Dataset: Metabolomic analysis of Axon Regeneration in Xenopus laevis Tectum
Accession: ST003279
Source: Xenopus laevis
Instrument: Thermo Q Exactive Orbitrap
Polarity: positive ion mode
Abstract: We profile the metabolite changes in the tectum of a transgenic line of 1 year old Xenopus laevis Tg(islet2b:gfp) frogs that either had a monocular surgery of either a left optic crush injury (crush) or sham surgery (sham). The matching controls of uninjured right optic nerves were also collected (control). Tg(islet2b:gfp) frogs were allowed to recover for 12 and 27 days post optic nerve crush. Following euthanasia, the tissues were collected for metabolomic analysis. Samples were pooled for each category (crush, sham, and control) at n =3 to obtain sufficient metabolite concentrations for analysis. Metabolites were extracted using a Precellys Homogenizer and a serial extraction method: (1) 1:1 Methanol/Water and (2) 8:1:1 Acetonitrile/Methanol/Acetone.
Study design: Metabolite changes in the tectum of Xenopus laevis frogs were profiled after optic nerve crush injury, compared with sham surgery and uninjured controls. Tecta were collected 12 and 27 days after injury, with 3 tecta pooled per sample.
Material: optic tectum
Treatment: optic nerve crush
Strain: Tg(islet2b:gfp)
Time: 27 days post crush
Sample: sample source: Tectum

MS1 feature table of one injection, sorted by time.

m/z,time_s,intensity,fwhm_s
284.3365,168,5.1e5,7
587.2722,168,4.6e5,4
368.3507,168,4.5e5,6
81.9882,168,4.2e5,5
675.3245,168,3.6e5,4
543.2461,168,3.5e5,7
509.2855,168,3.2e5,4
101.1074,168,3.1e5,7
146.0183,168,3.1e5,4
286.3092,168,3.0e5,5
284.3234,168,2.8e5,6
97.0762,168,2.5e5,6
393.2842,168,2.2e5,4
254.2831,168,2.1e5,7
464.3448,168,2.1e5,4
599.3875,168,2.1e5,7
368.2877,168,2.0e5,5
200.2001,168,1.9e5,7
229.2711,168,1.8e5,5
144.1378,168,1.5e5,4
284.3431,168,1.5e5,12
321.2966,168,1.5e5,8
482.4031,168,1.5e5,7
375.1949,168,1.4e5,4
321.2911,168,1.4e5,8
609.3864,168,1.4e5,5
445.3334,168,1.4e5,5
405.0516,168,1.3e5,8
283.1933,168,1.3e5,6
300.3162,168,1.3e5,6
137.0453,172,1.2e6,12
334.3363,172,1.5e5,4
175.0010,172,1.4e5,4
284.3214,172,1.3e5,10
105.0424,180,1.2e6,7
102.0914,180,9.0e5,7
79.9901,180,5.1e5,4
282.3143,180,3.4e5,7
88.1123,180,3.4e5,6
74.0968,183,1.4e6,5
178.0716,184,2.5e5,4
136.0613,184,2.5e5,4
132.1015,184,1.4e5,5
195.1220,184,1.3e5,5
284.3204,185,1.6e5,8
233.2003,188,1.5e6,4
146.1170,188,1.4e6,4
113.1072,188,1.4e6,4
279.0921,188,1.4e6,4
282.3143,188,1.4e6,4
105.1104,188,1.3e6,3
346.3089,188,1.2e6,4
167.1536,188,1.1e6,5
337.2391,188,1.0e6,4
95.0605,188,9.0e5,3
344.2263,188,8.2e5,4
228.2677,188,8.0e5,4
182.1030,188,7.9e5,4
141.1381,188,7.7e5,4
130.1587,188,7.7e5,4
125.1070,188,7.1e5,4
326.3767,188,6.9e5,4
353.1437,188,6.8e5,4
318.2778,188,6.7e5,4
432.2785,188,6.6e5,4
388.2523,188,6.5e5,4
314.3039,188,6.3e5,4
348.3245,188,6.2e5,4
576.4082,188,6.2e5,4
313.3198,188,6.1e5,4
263.0878,188,6.0e5,4
300.2004,188,5.9e5,4
87.0920,188,5.8e5,4
348.2088,188,5.8e5,4
620.4341,188,5.7e5,4
69.0452,188,5.6e5,3
273.1661,188,5.5e5,4
228.2313,188,5.5e5,4
87.1000,188,5.3e5,3
368.4234,188,5.3e5,4
532.3821,188,5.2e5,4
271.2732,188,5.1e5,4
476.3045,188,5.1e5,4
316.2105,188,5.0e5,4
352.1808,188,4.8e5,4
305.1556,188,4.7e5,4
139.1225,188,4.7e5,4
285.2888,188,4.5e5,4
664.4601,188,4.5e5,4
286.3092,188,4.4e5,4
81.0451,188,4.3e5,4
342.3352,188,4.3e5,4
118.0861,188,4.2e5,4
488.3560,188,4.1e5,4
312.2883,188,4.1e5,4
520.3306,188,4.0e5,4
299.3045,188,3.9e5,4
242.2832,188,3.9e5,4
324.1497,188,3.9e5,4
111.0916,188,3.8e5,4
217.1038,188,3.8e5,4
366.2906,188,3.8e5,4
123.0788,188,3.8e5,4
261.1297,188,3.5e5,4
270.2780,188,3.4e5,4
258.2780,188,3.4e5,4
296.2934,188,3.4e5,4
610.3690,188,3.4e5,4
374.3400,188,3.3e5,4
121.0160,188,3.3e5,5
338.2593,188,3.3e5,4
205.0786,188,3.3e5,4
272.1845,188,3.2e5,4
118.1225,188,3.2e5,4
312.3611,188,3.1e5,4
365.1557,188,3.1e5,4
106.0457,188,3.0e5,5
708.4861,188,3.0e5,4
114.0661,188,2.9e5,4
272.2572,188,2.9e5,4
654.3951,188,2.8e5,4
182.1897,188,2.8e5,4
462.3476,188,2.8e5,4
409.1817,188,2.8e5,4
285.3268,188,2.7e5,4
195.1485,188,2.7e5,4
282.1898,188,2.7e5,4
566.3431,188,2.6e5,4
597.3374,188,2.6e5,4
349.1816,188,2.6e5,4
321.1295,188,2.5e5,5
277.1128,188,2.5e5,4
553.3114,188,2.4e5,4
154.0717,188,2.4e5,4
101.1074,188,2.3e5,3
393.2076,188,2.3e5,4
564.3565,188,2.3e5,4
127.1226,188,2.2e5,4
230.2469,188,2.2e5,4
208.1171,188,2.1e5,4
91.0543,188,2.1e5,4
203.1746,188,2.1e5,4
302.2830,188,2.0e5,4
270.3143,188,2.0e5,4
444.3299,188,2.0e5,4
196.2052,188,2.0e5,4
752.5122,188,2.0e5,4
144.9816,188,2.0e5,4
97.0762,188,1.9e5,4
81.9882,188,1.9e5,6
685.3896,188,1.9e5,5
316.3197,188,1.9e5,4
277.1038,188,1.9e5,4
437.2338,188,1.9e5,4
153.1380,188,1.9e5,4
522.3172,188,1.9e5,4
330.3140,188,1.8e5,4
453.2076,188,1.8e5,4
71.0819,188,1.8e5,4
212.1484,188,1.8e5,4
493.3113,188,1.7e5,5
340.3195,188,1.7e5,4
340.3923,188,1.7e5,4
608.3823,188,1.7e5,4
587.2722,188,1.7e5,4
132.1015,188,1.7e5,5
116.1068,188,1.7e5,4
136.0613,188,1.7e5,4
337.1449,188,1.7e5,4
272.2935,188,1.6e5,4
313.1971,188,1.6e5,4
698.4209,188,1.6e5,4
481.2598,188,1.5e5,4
240.1795,188,1.5e5,4
331.2075,188,1.5e5,4
641.3632,188,1.5e5,4
368.3507,188,1.5e5,7
308.2418,188,1.5e5,5
631.2986,188,1.4e5,6
310.2208,188,1.4e5,7
288.2883,188,1.4e5,4
376.3558,188,1.4e5,4
497.2336,188,1.4e5,5
115.1228,188,1.4e5,4
155.1537,188,1.4e5,4
328.2314,188,1.3e5,4
449.2854,188,1.3e5,5
242.2467,188,1.3e5,5
581.3634,188,1.3e5,4
675.3242,188,1.3e5,6
334.2855,188,1.3e5,4
388.3920,188,1.3e5,4
378.1962,188,1.3e5,4
652.4086,188,1.3e5,4
236.1497,188,1.2e5,4
796.5384,188,1.2e5,4
114.1276,188,1.2e5,4
372.2574,188,1.2e5,5
696.4351,188,1.2e5,4
155.1173,188,1.2e5,4
